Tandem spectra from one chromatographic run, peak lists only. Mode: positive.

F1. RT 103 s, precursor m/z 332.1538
strong (>30%): 149.061 150.055
medium (5-30%): 134.068 74.999 231.004 201.089 291.086 150.072 201.065 261.147 227.137 330.169 315.111 217.086 262.012 330.204 275.105 278.224 266.912

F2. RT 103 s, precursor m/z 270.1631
strong (>30%): 253.135 207.126
medium (5-30%): 253.083 254.139 229.221 251.242 103.045 207.090 237.127 95.081 191.094 187.043 235.120 147.062 208.094 235.135 195.069 219.215 163.094 185.149 236.135 234.131 213.203
weak (<5%): 237.839

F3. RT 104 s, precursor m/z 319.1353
strong (>30%): 317.196 297.154 201.104 303.135 128.098 183.084 261.085 176.063 299.180
medium (5-30%): 317.168 277.204 88.041 259.098

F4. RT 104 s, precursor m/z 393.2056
strong (>30%): 132.102 301.133 161.127 391.165 150.023 369.054 193.001 247.128 321.183 347.143 327.159 335.084 234.096 391.211 388.748
medium (5-30%): 335.178 149.140

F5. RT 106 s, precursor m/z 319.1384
strong (>30%): 317.234 115.083 274.116 179.043 303.142 261.109 317.287 281.073 179.180 193.058 277.217 132.095 159.080 227.148 259.098

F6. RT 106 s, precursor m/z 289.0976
strong (>30%): 201.117 149.132 221.069 285.075 287.198 135.124 175.109 287.113
medium (5-30%): 273.237

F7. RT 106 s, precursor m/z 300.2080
strong (>30%): 283.193
medium (5-30%): 283.160 189.158 133.100 284.193 144.099 257.267 133.073 245.088 177.101 241.114 261.121 113.097 257.237 258.229 254.985 239.163 281.096 222.136 269.943 240.112 240.196 243.043 252.100 281.202 171.007 165.126
weak (<5%): 137.063

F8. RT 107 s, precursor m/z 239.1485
strong (>30%): 133.084
medium (5-30%): 177.114 181.098 97.099 89.062 87.044 95.088 223.114 179.147 237.100 83.080 137.125 237.009

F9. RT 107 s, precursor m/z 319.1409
strong (>30%): 319.137
medium (5-30%): 303.135 261.133 317.198 315.214
weak (<5%): 245.088 273.112 282.091 173.120

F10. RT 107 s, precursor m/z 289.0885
strong (>30%): 289.089
medium (5-30%): 119.052 177.047 231.088 211.066 207.071 245.132
weak (<5%): 213.058

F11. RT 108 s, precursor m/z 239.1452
strong (>30%): 239.145 133.082
medium (5-30%): 89.057 177.104
weak (<5%): 91.066 134.079 135.082 221.140 95.081 163.062 220.173

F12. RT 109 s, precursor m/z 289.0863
strong (>30%): 289.088
medium (5-30%): 231.079 273.170 123.043 223.092 287.150
weak (<5%): 267.138 116.057 171.120

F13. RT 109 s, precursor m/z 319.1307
strong (>30%): 261.127 143.102 128.113 100.031 188.089 166.080 279.228 303.124 281.110 91.048
medium (5-30%): 297.126 302.194 316.979 245.806

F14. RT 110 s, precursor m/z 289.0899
strong (>30%): 95.085 211.132 207.074 231.067 165.058 161.064 161.898 181.037 139.042 111.040 115.074 217.135 232.087 119.051
medium (5-30%): 223.085 172.084 242.047 243.219

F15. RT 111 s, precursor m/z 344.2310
strong (>30%): 327.200 163.074
medium (5-30%): 177.110 283.164 183.109 342.132 229.033 328.154 323.160 221.142 223.156 324.978 213.983 178.115 142.048 265.165 105.036 309.256 192.003 102.084 327.127 325.244 249.074
weak (<5%): 340.216

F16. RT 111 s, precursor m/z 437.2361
strong (>30%): 437.242
medium (5-30%): 435.226 98.063 300.134 308.141 267.167 223.103 379.136 239.151 413.097 303.078 267.114 397.161
weak (<5%): 410.826 352.172 321.118 379.023 265.142 313.135

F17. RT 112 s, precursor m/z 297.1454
strong (>30%): 295.123 257.248 279.149 103.038 166.084 219.089 131.068 255.198 255.237
medium (5-30%): 177.115 177.166 275.261 120.073 122.101 176.993 275.071 197.083 290.049 219.117 107.082 237.095 161.104 175.100 147.060 186.083 233.059 291.076 274.151

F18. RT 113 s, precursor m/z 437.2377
strong (>30%): 437.235
medium (5-30%): 167.052 223.086 378.188 168.125
weak (<5%): 322.141 279.048 237.103

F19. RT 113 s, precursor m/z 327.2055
strong (>30%): 103.045 267.261 245.080 221.137 197.083 177.111 267.048 222.048 183.084 325.286 123.077 246.154 250.257 311.118 284.250 293.100 223.153 249.070 312.294 294.173 277.185 161.092 171.098 311.162 133.085 265.038
medium (5-30%): 265.132

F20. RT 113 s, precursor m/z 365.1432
strong (>30%): 365.141 363.163
medium (5-30%): 167.064 303.124 215.029 321.127 305.213 163.020 211.004 221.097 361.048 363.246
weak (<5%): 303.156 319.115 321.093 363.427 189.048

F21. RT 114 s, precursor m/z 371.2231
strong (>30%): 371.224 133.082
medium (5-30%): 256.128 238.137 222.122 184.100 149.071 135.093 265.112 89.059 298.152 351.183 177.106 301.150 369.179 90.065 206.124 265.140 327.199 353.155 353.196 297.260

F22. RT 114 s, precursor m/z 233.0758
strong (>30%): 233.075 113.962
medium (5-30%): 101.054 153.099 160.977 193.107 217.109

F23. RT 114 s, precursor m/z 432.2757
strong (>30%): 415.249 233.077 133.077
medium (5-30%): 283.181 416.250 88.041 350.190 181.036 315.071 327.209 416.295 139.041 181.055 200.202 233.152 223.094 373.234 306.207 418.286 173.066 362.974 245.121 317.005 421.104 397.243 309.135

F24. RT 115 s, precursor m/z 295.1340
strong (>30%): 166.085 295.138 120.079 278.112
medium (5-30%): 233.241 182.074 154.093 199.166 97.061 133.100 255.215 177.116 250.085 103.038 267.089 237.078 162.057 89.054 175.098 293.089 271.966 277.101 273.092 270.918 186.081 249.203
weak (<5%): 169.877 234.085

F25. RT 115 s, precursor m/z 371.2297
strong (>30%): 284.182 177.117 327.199 347.085 90.062 221.028 221.134 133.089 89.050 193.028 227.099 89.062 303.143 347.188 351.086 369.088
medium (5-30%): 223.075 177.096 134.083 301.154 251.793

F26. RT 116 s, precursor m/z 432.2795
strong (>30%): 415.241 175.118 256.157
medium (5-30%): 396.261 251.152 253.150 130.049 289.002 330.900 269.165 177.116 416.259 89.055 371.232 235.101 321.119 283.155 133.083 235.046 287.161 419.875

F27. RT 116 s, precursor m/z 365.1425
strong (>30%): 363.158 365.142 321.112
medium (5-30%): 305.146 303.148 200.109 324.150 306.163 281.113 345.117 342.171 234.083 359.199 240.072 269.033 261.152 326.025

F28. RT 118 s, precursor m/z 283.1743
strong (>30%): 283.178 133.086
medium (5-30%): 89.060 177.120 222.138 115.074 195.115 264.117 247.241 231.149 239.142 199.161 99.054 208.088 243.229 151.081 219.211 229.186 265.277 175.090 236.127 247.119 243.078 224.084 230.975 279.156 241.206 181.088

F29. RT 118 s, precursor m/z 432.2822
strong (>30%): 415.266 432.286 416.245
medium (5-30%): 219.022 142.948 416.269 133.083 277.104 185.121 289.132 125.007 279.121 134.093 321.116 321.141 317.261 90.058 303.084 318.910 313.205 233.102 227.120 371.235 315.139 320.333 299.065 416.375
weak (<5%): 297.151

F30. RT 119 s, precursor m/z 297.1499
strong (>30%): 177.112 103.043 257.263 251.157 253.134 251.129 279.158 175.106 131.078 251.006 166.094 171.083 279.178 279.109 233.235 98.068
medium (5-30%): 135.121 263.148 256.044 239.234 166.122 255.201 257.214 295.168 197.064 263.108 269.145 207.136

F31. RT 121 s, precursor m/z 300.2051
strong (>30%): 283.175
medium (5-30%): 284.170 195.119 133.085 215.946 221.117 263.124 298.136 89.058 261.934 240.161
weak (<5%): 194.049 298.177 156.082 281.987 151.110 276.128 284.268 171.096 188.071 283.120

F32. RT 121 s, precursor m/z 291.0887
strong (>30%): 139.037 165.054 123.040
medium (5-30%): 289.132 289.115 161.053 273.066 177.065 169.043 151.039 217.097 255.159 272.154 207.972 166.056 103.056 163.036 159.036 189.044 235.050
weak (<5%): 208.148

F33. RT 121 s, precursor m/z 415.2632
strong (>30%): 177.108 133.084 413.227
medium (5-30%): 225.103 371.238 215.028 221.129 134.085 355.215 183.122 327.185 281.083 319.127 233.056 239.154 231.112 372.226 254.108 131.066 308.150 159.068 285.171 399.187 269.003 394.785

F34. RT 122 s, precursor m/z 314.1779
strong (>30%): 297.159
medium (5-30%): 149.061 298.158 103.039 158.118 279.150 251.151 193.107 131.076 216.123 114.028 280.143 252.150 181.048 175.102 106.035 105.036
weak (<5%): 177.126 281.163 284.177 163.095 228.054 263.151 284.254 255.125 256.148 177.111 148.072

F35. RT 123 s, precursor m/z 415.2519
strong (>30%): 133.088 327.184 177.110 221.143 371.204 81.074 270.192 327.219 178.125 283.179 230.124 212.092 270.115 297.189 148.028 353.161 388.296
medium (5-30%): 316.210 397.265 372.256 265.159 413.143 263.102 268.182 328.235 285.961

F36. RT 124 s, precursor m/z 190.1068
strong (>30%): 144.099 172.094
medium (5-30%): 162.002 109.101 172.135 153.084 118.084

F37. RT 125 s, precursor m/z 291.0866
strong (>30%): 139.039 165.057 123.046 289.125 162.066 147.041 86.101 179.084
medium (5-30%): 169.085 258.242 256.173 261.019 250.972 274.113 87.099

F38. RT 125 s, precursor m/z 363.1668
strong (>30%): 363.163
medium (5-30%): 305.148
weak (<5%): 243.098 261.135 167.079 159.076 341.179 181.043 188.119 275.160 185.076 242.149 319.132 189.069 116.093 207.069 337.082 201.072 301.133 106.039 299.208 361.065 345.139 284.156 297.085 321.114 361.114 173.124

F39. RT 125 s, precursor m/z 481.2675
strong (>30%): 227.082 194.041 186.093 225.064 111.077 185.075 194.071 192.063 479.185 241.130 272.028 167.079 105.064 234.052 209.078 233.100 262.130 321.123 235.093 464.163 260.133 311.111 282.092 462.207 284.159 357.060 463.115 252.114

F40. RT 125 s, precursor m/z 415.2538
strong (>30%): 133.082 177.108
medium (5-30%): 89.059 134.044 221.143 315.077 197.124 382.110 397.263 357.126 327.209 131.067 178.106 240.118 116.074 129.045 176.106 354.143 353.205 395.139 88.080 285.153 189.003 371.138 413.098 413.260 231.837 301.109

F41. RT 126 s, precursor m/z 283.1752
strong (>30%): 283.179
medium (5-30%): 177.106 133.086 89.056 239.155 221.141 265.241
weak (<5%): 107.073 135.073 265.156 209.036 167.048 243.228 195.128 222.156 108.079 247.127 130.087 165.128 199.166 239.099 243.129 265.185 241.200 225.040 90.066 167.085 178.120

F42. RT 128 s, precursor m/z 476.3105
strong (>30%): 476.307 459.283 177.117 133.089
medium (5-30%): 474.272 460.278 235.092 325.101 134.054 379.153 185.089 385.131 346.100 209.084 233.140 159.083 237.147 221.146 251.081 184.118 315.045 175.086 213.058 317.129 197.086 291.066 404.143 252.085

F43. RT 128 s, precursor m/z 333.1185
strong (>30%): 167.075 149.063 251.074 176.084 137.060 133.068 297.077 137.050 283.108
medium (5-30%): 280.996 168.068 317.102 216.115 233.084 185.118 265.115 315.086 299.183 274.140 331.206 107.045 150.060 275.109 183.092 276.117 303.134 180.025 188.070

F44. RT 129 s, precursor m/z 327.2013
strong (>30%): 133.084 103.041 89.062 177.114 311.135
medium (5-30%): 175.099 103.070 283.174 280.175 221.143 265.127 239.156 311.182 222.150 308.155 191.082 134.099 262.154 112.091 207.128 269.156 238.973 281.146 153.172 147.056 208.978 287.139 253.124

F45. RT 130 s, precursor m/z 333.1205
strong (>30%): 275.112 149.060 237.115 167.069 150.064 151.095 188.067 159.075 159.094 166.094 137.057 187.145
medium (5-30%): 247.118 242.086 205.077 173.126 272.120 281.142 144.987 273.130 207.060 239.159 201.120 193.000 270.159 271.172 256.840 294.016

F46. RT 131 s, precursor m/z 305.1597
strong (>30%): 305.161 138.060 149.061
medium (5-30%): 137.052 159.098 188.067 244.144 165.065 286.099 241.122 241.078 259.055 259.167 265.065 292.133 277.052 303.092 303.115 287.122 113.147

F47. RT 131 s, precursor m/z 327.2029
strong (>30%): 327.205
medium (5-30%): 133.086 89.059 177.118 311.164 195.118
weak (<5%): 107.079 239.150 285.125 291.144 283.158 207.127 279.229 111.082 151.993 286.041 265.130 173.152 309.203 266.139 311.129 210.111 174.040 299.080 165.086 213.987 252.054 285.274

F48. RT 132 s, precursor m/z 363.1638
strong (>30%): 363.164
medium (5-30%): 305.155 181.055
weak (<5%): 185.082 341.173 307.187 233.078 303.140 326.209 219.115 306.154 262.134 343.085 164.116 194.099 223.154 337.985 163.078 164.082 199.049 261.174 182.046 301.148 321.152 271.019 289.031 227.097 347.192

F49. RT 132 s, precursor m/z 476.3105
strong (>30%): 459.277 476.304 251.091
medium (5-30%): 177.116 185.078 133.080 460.283 233.075 209.086 415.253 221.133 474.191 163.034 372.141 309.197 147.072 109.023 197.077 89.055 434.194 385.202 416.261
weak (<5%): 123.043 403.152 178.121 403.121 461.300 473.259

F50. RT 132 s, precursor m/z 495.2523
strong (>30%): 185.079 252.098 317.110 475.286
medium (5-30%): 437.244 350.122 153.061 209.065 257.146 282.113 194.047 186.081 251.143 125.998 242.031 186.995 209.088 369.104 227.081 263.091 150.075 480.203 335.127 299.127 375.179 253.109 263.134 281.113

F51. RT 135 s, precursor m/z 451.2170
strong (>30%): 393.203 103.038 89.058 312.998 166.053 282.106 254.105 218.105 267.163 274.080 184.084 391.175 203.092 235.126 150.055 358.176 251.083 253.090 265.114 147.120 179.103
medium (5-30%): 269.215 319.067 337.027 251.121 333.148 388.209 219.121

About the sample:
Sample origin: Homo sapiens
MS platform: maXis
Preparation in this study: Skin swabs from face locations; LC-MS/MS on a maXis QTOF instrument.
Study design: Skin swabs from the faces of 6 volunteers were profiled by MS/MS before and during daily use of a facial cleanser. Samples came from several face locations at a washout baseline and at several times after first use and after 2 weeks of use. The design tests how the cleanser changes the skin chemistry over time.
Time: day 1, 8 hours after first use
Material: facial skin swab
Treatment: Colgate facial cleanser
Study: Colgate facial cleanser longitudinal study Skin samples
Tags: Facial cleanser, skin, temporal
Accession: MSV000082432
